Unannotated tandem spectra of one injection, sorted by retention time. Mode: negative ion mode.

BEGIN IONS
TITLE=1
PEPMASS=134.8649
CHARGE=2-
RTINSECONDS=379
134.8948 139
134.8655 999
END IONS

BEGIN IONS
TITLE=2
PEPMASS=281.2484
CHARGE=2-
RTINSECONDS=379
281.2488 999
263.0089 9
222.9997 10
168.5448 9
118.1555 9
91.6324 10
74.9103 9
74.2514 9
63.9856 8
54.8704 8
END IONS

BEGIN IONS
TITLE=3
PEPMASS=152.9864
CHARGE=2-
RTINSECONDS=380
152.9865 855
120.9602 999
79.9571 266
76.9700 113
END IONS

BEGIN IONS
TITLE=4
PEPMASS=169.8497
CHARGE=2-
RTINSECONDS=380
182.6918 12
169.8498 999
134.8655 534
132.8680 193
116.8044 12
91.6322 15
80.9166 145
78.9750 12
78.9186 53
63.9121 12
END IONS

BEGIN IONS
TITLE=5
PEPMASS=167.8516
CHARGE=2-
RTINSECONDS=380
167.8517 999
150.7126 15
132.8680 747
91.6322 16
78.9186 177
END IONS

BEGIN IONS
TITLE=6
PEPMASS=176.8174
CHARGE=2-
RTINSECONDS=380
186.0092 14
176.8175 999
150.1001 12
132.0058 11
123.3062 12
114.9365 17
91.6348 11
78.9186 103
66.1791 11
57.5192 12
END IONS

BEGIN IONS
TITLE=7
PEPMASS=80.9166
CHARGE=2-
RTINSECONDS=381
80.9166 999
END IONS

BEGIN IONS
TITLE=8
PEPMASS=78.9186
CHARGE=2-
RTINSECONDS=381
78.9186 999
END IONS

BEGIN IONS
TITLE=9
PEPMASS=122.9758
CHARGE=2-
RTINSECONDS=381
122.9759 999
94.9808 526
79.9571 555
64.9698 25
59.0133 11
END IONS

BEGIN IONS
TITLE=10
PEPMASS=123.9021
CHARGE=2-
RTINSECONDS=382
123.9022 999
95.9843 6
94.9808 6
80.9565 5
79.9572 20
END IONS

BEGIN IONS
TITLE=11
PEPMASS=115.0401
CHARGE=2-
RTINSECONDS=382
115.0402 646
97.9313 38
97.0296 139
71.0499 999
71.0135 84
END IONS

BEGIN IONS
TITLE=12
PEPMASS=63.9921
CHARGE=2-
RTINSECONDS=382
63.9921 999
END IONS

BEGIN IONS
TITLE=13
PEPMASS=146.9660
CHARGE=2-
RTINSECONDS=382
146.9662 26
61.9879 999
END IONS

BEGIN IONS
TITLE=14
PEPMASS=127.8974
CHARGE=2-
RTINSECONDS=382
127.8975 999
104.0502 8
91.6325 8
89.5168 8
81.3514 7
78.3921 8
77.6174 8
74.7232 8
72.1246 8
61.2901 7
END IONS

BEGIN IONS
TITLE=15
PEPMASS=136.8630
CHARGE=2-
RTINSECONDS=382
140.6039 7
136.8630 999
93.0345 162
92.9812 6
79.9571 96
73.0291 10
64.9698 14
59.0133 7
56.6680 7
56.5390 6
END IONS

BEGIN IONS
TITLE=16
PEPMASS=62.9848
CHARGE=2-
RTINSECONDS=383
62.9921 350
62.9849 999
END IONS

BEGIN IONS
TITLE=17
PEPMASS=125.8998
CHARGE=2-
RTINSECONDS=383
125.8999 999
71.4393 7
END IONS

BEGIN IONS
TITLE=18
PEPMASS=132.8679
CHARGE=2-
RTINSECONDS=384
132.9296 15
132.8999 5
132.8680 999
END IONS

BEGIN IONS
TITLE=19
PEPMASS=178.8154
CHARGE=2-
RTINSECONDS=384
178.8154 999
132.9659 6
80.9166 63
78.9187 63
END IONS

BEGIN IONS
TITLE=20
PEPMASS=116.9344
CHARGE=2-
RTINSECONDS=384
99.9258 999
END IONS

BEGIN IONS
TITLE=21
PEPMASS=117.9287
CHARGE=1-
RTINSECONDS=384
117.9288 999
108.0430 6
100.9259 99
95.0489 6
END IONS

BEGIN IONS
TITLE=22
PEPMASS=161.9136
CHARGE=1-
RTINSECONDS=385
161.9139 352
115.9208 999
61.9879 155
END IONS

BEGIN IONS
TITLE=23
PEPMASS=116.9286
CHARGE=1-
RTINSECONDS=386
116.9286 999
99.9258 111
END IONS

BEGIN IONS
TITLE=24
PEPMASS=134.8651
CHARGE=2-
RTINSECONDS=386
134.8947 122
134.8655 999
END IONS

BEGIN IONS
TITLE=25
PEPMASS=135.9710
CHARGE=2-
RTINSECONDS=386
135.9711 999
109.9421 113
105.9604 36
80.9649 72
79.9572 7
END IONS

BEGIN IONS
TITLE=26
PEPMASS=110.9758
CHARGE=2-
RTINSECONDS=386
110.9758 999
95.9524 26
95.9347 5
80.9649 19
79.9571 100
END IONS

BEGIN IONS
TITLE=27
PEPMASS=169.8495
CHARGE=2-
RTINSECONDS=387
189.2751 9
169.8497 999
134.8656 371
132.8680 144
117.1812 9
98.8606 8
98.6185 8
80.9166 136
78.9185 66
51.7367 8
END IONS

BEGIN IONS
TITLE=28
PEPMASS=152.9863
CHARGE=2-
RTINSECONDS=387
152.9865 691
122.9216 34
120.9602 999
91.6324 62
79.9571 320
76.9699 76
61.9878 79
END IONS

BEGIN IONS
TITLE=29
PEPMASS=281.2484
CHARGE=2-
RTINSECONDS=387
281.2488 999
243.3901 11
213.0045 14
190.7178 12
179.1254 11
149.8481 12
125.1481 12
123.6168 13
118.8508 11
68.0119 11
END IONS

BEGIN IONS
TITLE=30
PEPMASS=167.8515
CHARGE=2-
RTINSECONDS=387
167.8517 999
132.8680 700
78.9186 213
END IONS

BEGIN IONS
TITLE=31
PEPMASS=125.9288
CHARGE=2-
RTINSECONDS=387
125.9289 94
125.8999 999
END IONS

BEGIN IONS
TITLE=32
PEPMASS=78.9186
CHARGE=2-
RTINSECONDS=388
78.9186 999
END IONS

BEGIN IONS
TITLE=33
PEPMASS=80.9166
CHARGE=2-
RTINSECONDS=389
80.9166 999
END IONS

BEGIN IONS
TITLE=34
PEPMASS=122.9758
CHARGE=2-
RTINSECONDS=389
122.9759 999
94.9808 520
79.9571 535
64.9698 22
END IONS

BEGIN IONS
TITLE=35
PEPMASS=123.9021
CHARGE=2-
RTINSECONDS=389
123.9022 999
95.9843 7
95.9802 6
94.9808 9
79.9571 16
74.1061 6
END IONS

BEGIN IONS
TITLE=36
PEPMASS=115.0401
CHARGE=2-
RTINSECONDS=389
115.0401 643
97.9313 77
97.0295 134
71.0499 999
71.0135 71
END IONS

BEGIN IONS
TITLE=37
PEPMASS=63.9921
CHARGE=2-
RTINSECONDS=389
63.9921 999
END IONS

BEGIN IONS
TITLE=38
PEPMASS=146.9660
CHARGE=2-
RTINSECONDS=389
146.9664 26
61.9879 999
END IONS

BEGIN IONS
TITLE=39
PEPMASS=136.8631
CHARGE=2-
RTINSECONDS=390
159.2434 7
142.8483 7
136.8630 999
132.6459 6
98.5180 7
93.0345 98
91.6320 8
79.9571 67
78.0901 7
59.0133 11
END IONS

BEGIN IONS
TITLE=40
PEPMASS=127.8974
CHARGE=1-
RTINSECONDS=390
127.8975 999
118.8970 7
73.9240 6
END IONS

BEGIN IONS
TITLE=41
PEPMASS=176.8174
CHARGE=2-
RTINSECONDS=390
180.3104 7
176.8175 999
159.4054 7
100.5154 6
83.6187 6
81.8154 6
78.9186 133
62.5310 6
60.9877 6
57.7451 6
END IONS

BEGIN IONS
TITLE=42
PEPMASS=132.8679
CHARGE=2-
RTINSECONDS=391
132.8680 999
63.5751 6
END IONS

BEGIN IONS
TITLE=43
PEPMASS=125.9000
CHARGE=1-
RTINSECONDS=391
125.9290 107
125.8999 999
END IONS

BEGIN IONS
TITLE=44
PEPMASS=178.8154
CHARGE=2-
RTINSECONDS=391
178.8154 999
135.0455 6
80.9166 74
78.9186 55
END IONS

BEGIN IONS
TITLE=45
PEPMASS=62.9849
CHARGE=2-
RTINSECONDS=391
62.9921 344
62.9849 999
END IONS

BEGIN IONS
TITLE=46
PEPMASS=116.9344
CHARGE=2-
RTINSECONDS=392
99.9258 999
END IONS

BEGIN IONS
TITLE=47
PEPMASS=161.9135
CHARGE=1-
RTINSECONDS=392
161.9137 269
115.9208 999
61.9879 248
END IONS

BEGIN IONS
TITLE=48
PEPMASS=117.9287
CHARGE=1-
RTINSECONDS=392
117.9288 999
109.9744 8
104.0657 8
100.9260 91
94.0474 8
74.0539 8
60.0853 8
52.9635 7
END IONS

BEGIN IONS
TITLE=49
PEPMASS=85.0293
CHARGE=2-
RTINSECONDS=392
89.7982 68
85.0294 999
82.3717 71
80.0966 81
66.5393 64
65.4019 65
56.3412 80
55.6245 75
END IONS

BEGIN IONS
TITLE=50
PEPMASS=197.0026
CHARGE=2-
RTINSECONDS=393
197.0029 999
179.1786 13
134.8654 329
133.0410 101
125.4885 14
117.0459 80
110.7295 15
105.0974 14
94.9807 29
79.9571 23
END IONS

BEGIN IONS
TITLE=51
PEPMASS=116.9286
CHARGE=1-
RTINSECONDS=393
116.9287 999
99.9258 111
END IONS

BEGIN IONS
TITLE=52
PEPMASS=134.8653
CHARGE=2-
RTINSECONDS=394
134.8947 89
134.8655 999
END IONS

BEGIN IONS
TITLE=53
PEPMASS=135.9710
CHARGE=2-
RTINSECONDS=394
135.9711 999
120.6937 5
109.9421 123
105.9605 27
80.9650 77
79.9572 8
END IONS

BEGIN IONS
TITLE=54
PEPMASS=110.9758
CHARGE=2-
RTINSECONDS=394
110.9758 999
95.9522 22
95.9344 8
91.6319 5
80.9649 11
79.9571 107
END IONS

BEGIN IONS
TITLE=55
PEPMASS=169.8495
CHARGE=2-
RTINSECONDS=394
169.8498 999
134.8655 430
132.8679 154
80.9166 124
78.9185 62
END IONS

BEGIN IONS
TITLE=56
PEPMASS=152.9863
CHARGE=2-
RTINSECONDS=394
171.6772 20
152.9866 916
133.8721 20
122.9215 46
120.9602 999
96.9601 33
79.9571 394
76.9701 150
61.9879 148
END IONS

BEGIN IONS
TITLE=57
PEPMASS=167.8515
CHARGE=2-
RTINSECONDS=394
167.8517 999
132.8680 516
78.9186 167
END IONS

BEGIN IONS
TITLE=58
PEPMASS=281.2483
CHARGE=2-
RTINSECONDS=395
281.2487 999
262.5980 22
236.7192 24
204.4433 23
181.7425 21
148.4329 24
122.6868 21
99.4195 22
96.9600 26
91.6329 23
END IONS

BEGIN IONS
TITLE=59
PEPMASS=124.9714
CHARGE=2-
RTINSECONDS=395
124.9716 999
116.3263 19
106.1726 19
96.9931 296
96.9767 497
94.9808 28
81.9529 434
79.9572 19
63.8361 18
59.6875 18
END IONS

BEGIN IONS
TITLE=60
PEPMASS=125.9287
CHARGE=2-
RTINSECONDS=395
125.9290 89
125.8999 999
END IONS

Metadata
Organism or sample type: Mus musculus
Mass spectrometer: Thermo Exactive Plus Orbitrap
Sample: genotype: wild type; material: bone marrow-derived macrophages; method: HILIC, negative mode; treatment: medium control (no LPS, complete medium); time: 9 h; chromatography: HILIC; XBridge BEH Amide (150 x 2.1mm, 2.5um)
Data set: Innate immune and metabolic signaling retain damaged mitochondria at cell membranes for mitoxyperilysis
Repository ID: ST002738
